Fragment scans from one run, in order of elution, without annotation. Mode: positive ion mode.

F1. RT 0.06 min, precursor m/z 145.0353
(122.0193, 100)
(121.9662, 14)
(84.9599, 11)
(97.0077, 5)

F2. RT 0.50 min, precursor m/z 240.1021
(240.1022, 100)
(181.0448, 2)
(84.0809, 1)
(169.0239, 1)
(150.0233, 1)
(177.1758, 1)
(237.1405, 1)

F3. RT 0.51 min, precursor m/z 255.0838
(255.0844, 100)
(232.9289, 26)
(120.0808, 16)
(237.0744, 10)
(223.0572, 9)
(175.1394, 7)
(110.0056, 7)
(141.8217, 7)

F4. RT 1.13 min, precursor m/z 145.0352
(122.0192, 100)
(84.9598, 11)
(97.0076, 6)
(121.9661, 6)

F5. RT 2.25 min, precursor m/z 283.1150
(283.1152, 100)
(211.1800, 32)
(89.0600, 7)
(163.1432, 6)
(92.9327, 5)

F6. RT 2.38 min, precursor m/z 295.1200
(264.0868, 100)
(261.8753, 94)
(74.8791, 78)

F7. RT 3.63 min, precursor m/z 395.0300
(367.0386, 100)
(385.0484, 71)
(108.8861, 5)

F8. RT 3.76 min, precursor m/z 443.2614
(443.2614, 100)
(373.7729, 3)
(95.0850, 3)
(192.0966, 3)
(203.8457, 2)

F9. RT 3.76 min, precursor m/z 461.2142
(461.2147, 100)
(126.0220, 15)
(213.1649, 4)
(208.0655, 4)
(337.2539, 3)
(185.1333, 3)
(119.0856, 3)

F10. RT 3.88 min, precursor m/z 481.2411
(481.2401, 100)
(126.0219, 75)
(337.2519, 9)
(159.1170, 4)
(338.2549, 3)
(161.1320, 3)
(356.2683, 3)
(149.1317, 3)

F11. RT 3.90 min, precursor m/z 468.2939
(408.2722, 100)
(468.2873, 71)
(409.2745, 20)
(390.2594, 6)
(146.1912, 4)
(304.3602, 4)
(149.9084, 4)
(392.9454, 4)

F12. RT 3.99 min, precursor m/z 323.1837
(323.1836, 100)
(305.1745, 10)
(206.9303, 9)
(95.0856, 9)
(69.0707, 7)
(162.1246, 7)
(131.0864, 7)
(242.2114, 7)
(56.0124, 5)
(88.0765, 5)

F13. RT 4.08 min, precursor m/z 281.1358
(259.0852, 100)
(281.1362, 47)
(277.0955, 26)
(227.0594, 25)
(241.0753, 17)
(245.0699, 5)
(263.1270, 5)
(67.0544, 4)

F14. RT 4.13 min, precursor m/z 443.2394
(369.1955, 100)
(269.1049, 31)
(351.1861, 25)
(387.2063, 22)
(333.1734, 22)
(292.7760, 20)
(267.1100, 18)
(76.0619, 14)
(75.8920, 13)

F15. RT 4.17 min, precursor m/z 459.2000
(245.0470, 100)
(267.0673, 81)
(285.0785, 58)
(301.0728, 40)
(349.1458, 39)
(367.1579, 28)
(459.1986, 20)
(341.1044, 10)
(227.0357, 9)
(72.9374, 7)
(229.0523, 6)
(268.0673, 6)
(201.0371, 5)
(246.0508, 5)
(90.9474, 5)
(275.0579, 5)
(249.0572, 5)
(257.0825, 4)
(331.1357, 4)

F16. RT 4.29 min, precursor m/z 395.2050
(377.1958, 100)
(95.0853, 57)
(102.0482, 43)
(59.0723, 39)

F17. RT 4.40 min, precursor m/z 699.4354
(369.1949, 100)
(387.2056, 23)
(269.1058, 14)
(351.1844, 11)
(229.0747, 10)
(333.1735, 9)
(370.1980, 8)

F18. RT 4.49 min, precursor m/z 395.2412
(395.2468, 100)
(360.2424, 6)
(67.0546, 5)
(78.9360, 4)

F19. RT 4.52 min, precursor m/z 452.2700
(452.2705, 100)
(184.0730, 5)
(91.0541, 4)
(156.1472, 4)
(65.0446, 3)
(67.0363, 3)

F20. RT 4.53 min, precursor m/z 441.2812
(423.2345, 100)
(269.1364, 96)
(311.1460, 54)
(169.0475, 32)
(156.0390, 27)
(295.1499, 25)
(299.1447, 23)
(297.1305, 21)
(395.9315, 18)
(392.3257, 16)
(156.0202, 16)
(112.9571, 14)
(77.0660, 14)

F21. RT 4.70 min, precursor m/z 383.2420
(383.2401, 100)
(95.0855, 80)
(291.1945, 60)
(81.0702, 56)
(93.0697, 48)
(99.0804, 43)
(67.0546, 42)
(79.0545, 42)
(71.0859, 41)
(107.0854, 37)
(141.0908, 37)
(109.1011, 30)
(123.0803, 27)
(85.0648, 27)
(69.0703, 26)
(55.0547, 26)
(273.1843, 26)
(83.0856, 16)
(137.0962, 16)
(57.0704, 16)
(245.0472, 15)
(111.0804, 15)

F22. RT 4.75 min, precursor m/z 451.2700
(451.2704, 100)
(266.7899, 3)
(247.0602, 3)

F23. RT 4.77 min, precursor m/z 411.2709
(411.2758, 100)
(95.0849, 3)
(334.7193, 3)
(349.3253, 3)
(102.9834, 3)

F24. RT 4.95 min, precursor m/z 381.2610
(381.2635, 100)
(95.0858, 3)
(67.0546, 3)
(322.2755, 3)
(191.1079, 3)
(129.0555, 2)
(289.1804, 2)
(93.0700, 2)
(254.8711, 2)
(83.0862, 2)
(377.0924, 2)
(71.0860, 2)
(79.0545, 2)
(102.9340, 1)

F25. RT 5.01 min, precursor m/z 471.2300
(333.1733, 100)
(351.1845, 92)
(407.2107, 21)
(369.1945, 10)
(334.1768, 10)
(352.1882, 7)

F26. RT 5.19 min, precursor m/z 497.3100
(497.3077, 100)
(353.2302, 15)
(486.3470, 7)
(395.6569, 7)
(64.9781, 6)

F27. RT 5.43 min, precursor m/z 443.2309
(257.1058, 100)
(297.1369, 44)
(279.1273, 41)
(275.1166, 35)
(443.2357, 29)
(379.2160, 29)
(229.0747, 16)
(283.1205, 12)
(333.1734, 6)
(211.0646, 5)
(265.1101, 4)
(231.0897, 4)
(213.0802, 4)

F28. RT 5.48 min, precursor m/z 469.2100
(349.1685, 100)
(184.0736, 91)
(367.1803, 60)
(331.1588, 24)
(229.0754, 21)
(267.0893, 12)
(86.0965, 7)
(350.1718, 6)
(385.1906, 5)
(247.0868, 5)
(285.1017, 4)

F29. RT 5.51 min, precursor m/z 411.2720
(411.2716, 100)
(247.9680, 1)
(144.1110, 1)
(57.0217, 1)
(55.0155, 1)

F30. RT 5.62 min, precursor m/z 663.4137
(369.1951, 100)
(351.1847, 99)
(269.1059, 44)
(333.1736, 32)
(255.0907, 30)
(285.1004, 26)
(267.0903, 25)
(229.0746, 24)
(251.0952, 17)
(213.0800, 15)
(352.1868, 9)
(370.1974, 9)
(287.1162, 7)
(243.0907, 6)
(184.0735, 6)
(237.0801, 6)
(211.0635, 5)
(273.1006, 5)
(247.0851, 5)

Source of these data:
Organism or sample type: Mus musculus
Instrument: Q Exactive
Preparation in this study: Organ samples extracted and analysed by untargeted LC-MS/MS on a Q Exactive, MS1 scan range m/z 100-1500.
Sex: female
Project: ABX 3D Mouse Plates 22-28
MassIVE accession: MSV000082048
